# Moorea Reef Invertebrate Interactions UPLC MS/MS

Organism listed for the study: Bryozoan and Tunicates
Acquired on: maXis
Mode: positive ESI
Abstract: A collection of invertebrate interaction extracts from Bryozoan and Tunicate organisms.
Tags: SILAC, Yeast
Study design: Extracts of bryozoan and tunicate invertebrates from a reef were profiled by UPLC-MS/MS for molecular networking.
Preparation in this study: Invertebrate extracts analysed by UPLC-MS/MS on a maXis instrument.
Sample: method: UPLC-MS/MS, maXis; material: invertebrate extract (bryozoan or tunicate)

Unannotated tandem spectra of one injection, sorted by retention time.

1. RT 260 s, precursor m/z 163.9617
mass_to_charge: [88.980, 95.985, 105.036, 105.071, 116.045, 116.935, 118.052, 124.972, 125.994, 133.978, 134.080, 140.025, 141.010, 143.980]
int: [49, 57, 51, 47, 69, 57, 52, 65, 42, 100, 41, 43, 40, 64]

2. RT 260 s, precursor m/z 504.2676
mass_to_charge: [176.915, 250.142, 274.865, 321.038, 322.208, 330.179, 350.870, 360.000, 366.775, 409.841, 452.875, 490.246, 502.306, 504.267]
int: [34, 31, 38, 34, 37, 51, 41, 45, 32, 39, 33, 39, 34, 100]

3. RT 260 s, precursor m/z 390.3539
mass_to_charge: [149.024, 167.028, 167.057, 198.965, 239.974, 240.106, 292.885, 309.238, 314.874, 342.894, 359.868, 363.750, 372.886, 390.357]
int: [100, 28, 23, 24, 26, 24, 26, 25, 25, 24, 24, 25, 24, 49]

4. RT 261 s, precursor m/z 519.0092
mass_to_charge: [249.200, 332.866, 395.487, 424.481, 442.499, 443.486, 451.489, 456.842, 480.487, 482.478, 498.488, 498.985, 504.582, 512.967]
int: [38, 38, 79, 37, 45, 42, 48, 50, 56, 48, 100, 78, 36, 36]

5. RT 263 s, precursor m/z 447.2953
mass_to_charge: [107.068, 113.986, 161.133, 164.994, 175.074, 230.004, 242.151, 273.992, 295.199, 300.301, 323.101, 354.279, 360.838, 447.291]
int: [18, 15, 17, 18, 17, 15, 16, 20, 16, 16, 18, 19, 17, 100]

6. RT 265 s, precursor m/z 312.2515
mass_to_charge: [119.018, 146.026, 155.919, 161.098, 164.973, 171.812, 179.046, 192.112, 214.939, 257.053, 259.906, 276.904, 286.935, 294.921]
int: [33, 33, 37, 31, 41, 34, 39, 35, 35, 44, 33, 100, 33, 48]

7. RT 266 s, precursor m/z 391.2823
mass_to_charge: [123.040, 149.023, 161.017, 167.026, 206.103, 217.076, 237.062, 257.270, 297.097, 299.113, 312.092, 316.850, 328.335, 354.916]
int: [18, 100, 18, 14, 23, 15, 15, 16, 21, 15, 16, 23, 16, 15]

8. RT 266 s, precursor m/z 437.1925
mass_to_charge: [161.095, 172.034, 219.957, 283.077, 298.931, 315.959, 320.892, 331.394, 350.873, 354.879, 362.946, 368.877, 369.887, 437.192]
int: [21, 17, 19, 17, 17, 15, 17, 18, 16, 17, 16, 17, 15, 100]

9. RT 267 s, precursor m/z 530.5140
mass_to_charge: [99.922, 132.087, 271.139, 366.661, 392.879, 402.872, 404.703, 417.019, 437.196, 439.416, 471.488, 474.260, 498.482, 516.514]
int: [40, 29, 31, 31, 37, 34, 34, 31, 100, 31, 33, 31, 37, 59]

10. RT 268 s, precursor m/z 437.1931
mass_to_charge: [171.026, 273.851, 279.887, 303.126, 306.903, 307.241, 309.242, 310.899, 328.335, 373.245, 375.181, 378.891, 412.862, 437.189]
int: [22, 23, 20, 20, 20, 16, 19, 16, 17, 19, 21, 23, 20, 100]

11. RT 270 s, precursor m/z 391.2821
mass_to_charge: [146.119, 149.021, 215.955, 240.276, 269.876, 284.290, 305.153, 318.917, 320.920, 321.380, 328.318, 329.919, 335.214, 354.893]
int: [33, 100, 28, 26, 29, 35, 28, 28, 26, 32, 66, 27, 32, 31]

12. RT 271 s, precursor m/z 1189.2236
mass_to_charge: [61.909, 127.928, 147.882, 153.964, 203.967, 265.136, 267.223, 268.182, 268.224, 268.264, 269.227, 270.225, 508.791, 633.749]
int: [6, 5, 5, 5, 5, 6, 5, 5, 100, 5, 33, 13, 5, 6]

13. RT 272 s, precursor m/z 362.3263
mass_to_charge: [91.935, 132.099, 134.950, 139.068, 194.915, 204.891, 212.239, 215.100, 249.215, 256.262, 257.258, 300.287, 308.386, 362.323]
int: [13, 36, 13, 15, 15, 14, 13, 14, 14, 25, 15, 100, 13, 32]

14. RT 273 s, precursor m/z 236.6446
mass_to_charge: [105.032, 123.112, 142.096, 148.088, 149.012, 155.138, 164.960, 182.942, 185.037, 198.928, 200.877, 200.942, 216.935, 234.950]
int: [67, 40, 43, 38, 100, 38, 47, 43, 90, 50, 37, 38, 41, 50]

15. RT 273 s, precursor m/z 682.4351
mass_to_charge: [310.236, 414.897, 415.846, 437.189, 438.200, 446.427, 482.919, 491.797, 546.988, 550.236, 558.745, 588.762, 598.931, 599.946]
int: [37, 42, 51, 100, 62, 31, 29, 48, 34, 48, 52, 34, 43, 33]

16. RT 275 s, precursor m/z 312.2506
mass_to_charge: [98.952, 209.126, 217.944, 225.147, 226.953, 241.266, 258.900, 258.938, 278.906, 292.912, 294.309, 294.917, 295.921, 312.253]
int: [39, 39, 39, 40, 36, 41, 69, 48, 74, 46, 37, 36, 69, 100]

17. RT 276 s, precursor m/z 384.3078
mass_to_charge: [164.988, 208.150, 230.922, 252.071, 288.910, 293.173, 313.204, 317.218, 327.222, 329.146, 331.216, 354.923, 367.175, 375.099]
int: [60, 48, 56, 64, 65, 48, 100, 55, 54, 49, 86, 48, 45, 53]

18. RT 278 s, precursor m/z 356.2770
mass_to_charge: [142.163, 155.002, 194.943, 215.141, 222.932, 269.906, 270.147, 273.933, 299.905, 306.903, 312.848, 322.898, 326.381, 356.277]
int: [10, 9, 9, 9, 11, 10, 13, 9, 12, 10, 10, 9, 9, 100]

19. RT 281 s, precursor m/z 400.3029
mass_to_charge: [147.899, 170.089, 175.108, 183.071, 213.069, 261.892, 291.910, 294.925, 313.197, 320.885, 332.903, 382.373, 386.726, 400.305]
int: [42, 36, 39, 36, 32, 37, 38, 38, 30, 39, 51, 36, 35, 100]

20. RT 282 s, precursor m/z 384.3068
mass_to_charge: [150.057, 223.202, 225.081, 253.140, 265.143, 279.146, 280.893, 313.056, 313.200, 317.208, 324.289, 346.913, 357.149, 384.306]
int: [41, 25, 40, 29, 25, 29, 27, 42, 26, 26, 25, 25, 25, 100]

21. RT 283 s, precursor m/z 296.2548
mass_to_charge: [87.894, 95.086, 130.999, 155.005, 159.117, 166.074, 186.117, 186.926, 194.083, 195.112, 212.915, 216.096, 223.107, 236.894]
int: [100, 82, 64, 65, 67, 83, 91, 65, 65, 67, 82, 80, 77, 73]

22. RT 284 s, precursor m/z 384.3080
mass_to_charge: [124.110, 168.130, 227.178, 254.119, 289.102, 295.194, 299.192, 300.081, 302.930, 313.206, 331.209, 336.888, 350.285, 384.304]
int: [35, 28, 31, 35, 33, 41, 36, 32, 33, 29, 51, 38, 35, 100]

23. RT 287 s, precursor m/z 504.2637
mass_to_charge: [207.067, 227.928, 235.122, 261.033, 275.053, 294.996, 369.199, 408.124, 412.818, 433.197, 446.852, 470.237, 486.255, 504.261]
int: [6, 7, 8, 6, 6, 8, 8, 7, 7, 8, 7, 8, 10, 100]

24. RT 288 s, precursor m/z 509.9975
mass_to_charge: [136.083, 282.145, 370.875, 389.853, 403.180, 410.869, 427.992, 430.886, 435.846, 439.470, 452.872, 456.247, 468.810, 474.269]
int: [75, 80, 87, 78, 73, 67, 77, 75, 100, 85, 98, 70, 78, 67]

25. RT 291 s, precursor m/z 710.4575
mass_to_charge: [133.097, 296.262, 297.259, 437.190, 438.197, 439.206, 484.166, 541.930, 552.749, 562.787, 576.076, 591.420, 627.930, 671.540]
int: [11, 9, 10, 100, 35, 12, 13, 10, 9, 9, 9, 9, 9, 10]

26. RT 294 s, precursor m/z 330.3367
mass_to_charge: [106.084, 120.153, 132.098, 157.925, 170.901, 174.942, 204.880, 204.920, 207.084, 260.923, 267.090, 313.322, 328.241, 330.333]
int: [52, 44, 40, 37, 39, 34, 37, 38, 40, 38, 39, 34, 45, 100]

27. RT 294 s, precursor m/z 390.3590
mass_to_charge: [144.014, 149.023, 166.112, 241.035, 253.282, 282.278, 282.883, 284.292, 300.884, 309.875, 328.320, 335.972, 346.924, 390.354]
int: [31, 44, 28, 28, 26, 26, 34, 39, 25, 25, 78, 31, 25, 100]

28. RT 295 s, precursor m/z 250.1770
mass_to_charge: [104.997, 110.974, 120.878, 121.031, 133.101, 134.973, 135.066, 138.961, 156.967, 198.928, 198.971, 216.941, 231.936, 234.950]
int: [29, 27, 27, 39, 26, 40, 28, 47, 26, 28, 27, 27, 32, 100]

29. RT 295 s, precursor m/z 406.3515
mass_to_charge: [102.095, 132.100, 133.049, 157.009, 179.139, 212.242, 277.994, 296.254, 300.287, 301.292, 344.316, 366.879, 369.344, 406.349]
int: [27, 29, 26, 26, 27, 29, 31, 28, 100, 32, 32, 35, 36, 52]

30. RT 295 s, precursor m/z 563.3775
mass_to_charge: [220.929, 243.133, 256.263, 308.889, 339.375, 340.303, 372.354, 407.886, 414.813, 432.187, 443.817, 456.834, 521.136, 563.374]
int: [27, 31, 29, 30, 27, 61, 32, 25, 25, 25, 49, 27, 28, 100]

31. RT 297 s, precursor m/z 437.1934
mass_to_charge: [157.950, 183.074, 196.077, 284.911, 303.120, 304.125, 308.924, 314.846, 320.240, 339.947, 403.372, 413.089, 435.245, 437.193]
int: [8, 8, 7, 7, 21, 8, 8, 7, 7, 9, 8, 8, 8, 100]

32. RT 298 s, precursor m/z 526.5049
mass_to_charge: [225.132, 250.180, 269.984, 296.244, 297.262, 315.149, 375.285, 436.834, 437.194, 438.188, 446.957, 467.067, 480.486, 507.993]
int: [50, 48, 57, 47, 54, 51, 49, 49, 100, 84, 72, 51, 60, 60]

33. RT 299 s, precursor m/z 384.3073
mass_to_charge: [119.085, 131.001, 183.933, 208.098, 216.947, 233.970, 246.904, 253.947, 269.109, 281.930, 295.194, 314.885, 332.253, 384.308]
int: [11, 12, 12, 11, 10, 11, 14, 13, 10, 9, 19, 10, 12, 100]

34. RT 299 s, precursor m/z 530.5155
mass_to_charge: [199.189, 284.964, 296.261, 351.962, 368.312, 387.238, 419.851, 424.501, 426.828, 437.191, 438.202, 442.485, 489.357, 495.346]
int: [47, 39, 43, 40, 43, 46, 46, 42, 39, 100, 62, 39, 39, 39]

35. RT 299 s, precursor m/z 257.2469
mass_to_charge: [108.089, 116.935, 120.999, 133.065, 135.082, 181.991, 198.916, 208.922, 211.068, 218.933, 236.946, 240.264, 252.951, 254.956]
int: [43, 42, 47, 49, 41, 43, 48, 43, 40, 100, 70, 38, 46, 72]

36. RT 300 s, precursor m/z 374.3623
mass_to_charge: [200.198, 209.132, 252.909, 262.897, 269.138, 276.923, 301.868, 312.325, 334.243, 336.877, 337.874, 354.894, 356.360, 374.361]
int: [27, 32, 30, 35, 26, 30, 31, 100, 29, 26, 27, 25, 31, 43]

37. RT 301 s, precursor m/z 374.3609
mass_to_charge: [102.089, 147.034, 169.052, 169.889, 242.043, 268.306, 282.117, 285.176, 286.891, 309.200, 312.323, 328.356, 330.135, 374.363]
int: [16, 17, 19, 17, 17, 21, 18, 17, 19, 17, 100, 20, 21, 48]

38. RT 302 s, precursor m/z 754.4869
mass_to_charge: [184.071, 258.097, 335.211, 338.730, 340.196, 340.279, 437.190, 438.865, 440.905, 448.084, 535.228, 587.792, 641.161, 667.699]
int: [24, 26, 27, 27, 25, 100, 36, 21, 26, 24, 22, 30, 24, 22]

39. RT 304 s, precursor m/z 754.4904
mass_to_charge: [117.028, 162.092, 184.068, 265.081, 340.282, 340.324, 341.283, 375.288, 386.870, 437.193, 441.223, 493.130, 504.860, 711.953]
int: [14, 15, 16, 14, 100, 28, 47, 19, 13, 61, 14, 15, 13, 27]

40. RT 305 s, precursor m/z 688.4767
mass_to_charge: [165.101, 247.886, 256.267, 268.287, 274.273, 275.277, 276.295, 296.251, 297.260, 358.670, 368.316, 413.267, 413.304, 591.231]
int: [7, 8, 7, 8, 100, 20, 8, 37, 16, 8, 7, 16, 8, 7]

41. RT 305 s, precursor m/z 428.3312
mass_to_charge: [107.084, 118.095, 119.084, 267.103, 306.196, 322.894, 327.888, 331.138, 336.841, 347.866, 348.827, 380.210, 382.206, 428.335]
int: [20, 21, 22, 19, 18, 18, 20, 23, 18, 19, 22, 26, 21, 100]

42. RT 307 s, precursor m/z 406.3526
mass_to_charge: [132.101, 176.132, 212.244, 238.264, 251.012, 294.215, 296.254, 300.289, 301.293, 308.952, 344.321, 352.317, 366.349, 406.353]
int: [22, 25, 35, 26, 17, 21, 19, 100, 41, 19, 25, 19, 22, 61]

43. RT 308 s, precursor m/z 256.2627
mass_to_charge: [111.081, 124.039, 140.987, 166.980, 176.892, 184.982, 189.965, 199.779, 212.929, 213.031, 216.934, 235.945, 252.951, 256.264]
int: [18, 24, 18, 21, 20, 19, 26, 20, 21, 19, 21, 19, 34, 100]

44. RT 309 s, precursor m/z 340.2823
mass_to_charge: [109.105, 112.990, 183.179, 194.127, 227.094, 231.071, 240.232, 242.923, 261.908, 270.883, 290.901, 307.325, 323.066, 340.281]
int: [8, 6, 11, 7, 7, 6, 15, 6, 7, 6, 15, 6, 6, 100]

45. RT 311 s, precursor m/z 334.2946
mass_to_charge: [104.071, 118.091, 132.103, 132.128, 186.929, 226.247, 240.008, 242.246, 242.274, 243.248, 243.288, 270.190, 286.273, 334.294]
int: [27, 12, 13, 12, 11, 15, 11, 100, 18, 31, 11, 11, 59, 20]

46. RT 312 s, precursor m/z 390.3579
mass_to_charge: [132.104, 149.022, 245.985, 254.953, 256.260, 260.079, 271.869, 284.299, 302.345, 328.315, 329.324, 347.128, 370.902, 390.357]
int: [26, 75, 26, 26, 37, 32, 27, 48, 29, 100, 99, 29, 27, 90]

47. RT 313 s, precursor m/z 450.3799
mass_to_charge: [102.065, 212.239, 254.245, 256.262, 300.292, 311.277, 340.871, 344.316, 345.321, 347.884, 389.349, 393.090, 414.295, 450.375]
int: [12, 15, 12, 22, 15, 12, 12, 100, 20, 16, 12, 12, 12, 76]

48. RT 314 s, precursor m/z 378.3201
mass_to_charge: [131.010, 140.939, 169.860, 181.026, 185.905, 226.249, 242.244, 286.277, 309.900, 313.323, 321.041, 330.297, 375.370, 376.360]
int: [37, 32, 32, 33, 31, 33, 100, 46, 38, 30, 49, 40, 30, 30]

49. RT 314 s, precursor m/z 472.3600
mass_to_charge: [137.063, 184.922, 200.212, 227.085, 242.910, 244.945, 257.264, 293.914, 310.271, 321.152, 340.838, 437.225, 460.116, 472.359]
int: [11, 11, 11, 12, 10, 11, 11, 11, 10, 11, 11, 12, 11, 100]

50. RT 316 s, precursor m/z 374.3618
mass_to_charge: [101.069, 212.042, 214.132, 221.133, 230.998, 257.207, 258.890, 288.771, 305.309, 307.384, 312.327, 313.330, 317.236, 374.365]
int: [22, 17, 22, 24, 18, 18, 26, 26, 19, 19, 100, 61, 16, 87]

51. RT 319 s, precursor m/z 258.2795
mass_to_charge: [108.091, 131.108, 134.976, 135.087, 140.921, 149.012, 152.946, 158.929, 173.045, 198.938, 216.937, 218.941, 234.949, 256.262]
int: [45, 44, 41, 36, 40, 40, 37, 39, 36, 40, 46, 51, 55, 100]

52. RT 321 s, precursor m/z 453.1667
mass_to_charge: [121.066, 124.123, 133.984, 184.068, 237.218, 277.904, 311.256, 313.197, 323.158, 326.269, 330.396, 387.156, 391.351, 400.899]
int: [68, 56, 61, 69, 65, 77, 71, 56, 62, 66, 100, 57, 84, 70]

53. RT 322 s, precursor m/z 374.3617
mass_to_charge: [102.090, 106.089, 135.114, 251.926, 263.135, 275.796, 304.032, 312.324, 313.330, 354.342, 354.889, 355.350, 356.344, 374.359]
int: [14, 14, 15, 19, 19, 17, 17, 100, 68, 29, 21, 16, 25, 43]

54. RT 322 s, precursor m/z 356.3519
mass_to_charge: [102.089, 106.085, 154.156, 203.105, 262.136, 269.922, 270.919, 282.171, 303.179, 307.081, 338.345, 339.342, 354.334, 356.351]
int: [17, 18, 21, 23, 23, 22, 18, 18, 18, 24, 44, 44, 25, 100]

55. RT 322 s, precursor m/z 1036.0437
mass_to_charge: [115.035, 119.027, 361.270, 398.855, 438.199, 823.406, 841.949, 872.151, 879.503, 910.689, 917.623, 943.991, 945.004, 1010.356]
int: [77, 34, 25, 21, 21, 25, 21, 32, 21, 35, 38, 100, 58, 21]

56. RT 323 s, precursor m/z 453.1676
mass_to_charge: [181.053, 235.067, 259.211, 264.942, 284.941, 316.971, 324.899, 341.244, 350.866, 374.184, 376.843, 428.844, 434.871, 450.855]
int: [64, 76, 64, 71, 74, 100, 69, 67, 74, 65, 75, 76, 69, 67]

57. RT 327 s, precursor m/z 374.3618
mass_to_charge: [102.093, 112.986, 121.097, 132.100, 240.921, 269.305, 270.276, 285.173, 312.279, 312.325, 313.329, 314.310, 354.883, 374.365]
int: [12, 8, 8, 17, 7, 8, 11, 8, 8, 100, 28, 8, 7, 51]

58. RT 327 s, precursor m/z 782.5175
mass_to_charge: [183.098, 184.072, 247.958, 343.392, 354.377, 368.314, 369.318, 437.063, 437.192, 512.211, 687.195, 688.729, 689.011, 730.690]
int: [11, 9, 8, 8, 9, 100, 37, 7, 17, 8, 11, 9, 9, 9]

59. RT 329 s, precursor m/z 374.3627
mass_to_charge: [102.017, 102.092, 132.100, 143.065, 169.055, 178.956, 188.067, 205.983, 312.324, 312.356, 313.330, 356.348, 356.890, 374.361]
int: [12, 13, 11, 11, 13, 12, 11, 14, 100, 25, 42, 21, 21, 87]

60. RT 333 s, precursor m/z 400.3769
mass_to_charge: [150.107, 151.117, 162.941, 167.108, 176.936, 190.099, 212.238, 251.112, 310.828, 327.866, 338.340, 348.972, 358.131, 400.379]
int: [24, 23, 19, 21, 21, 20, 26, 20, 20, 21, 69, 23, 21, 100]
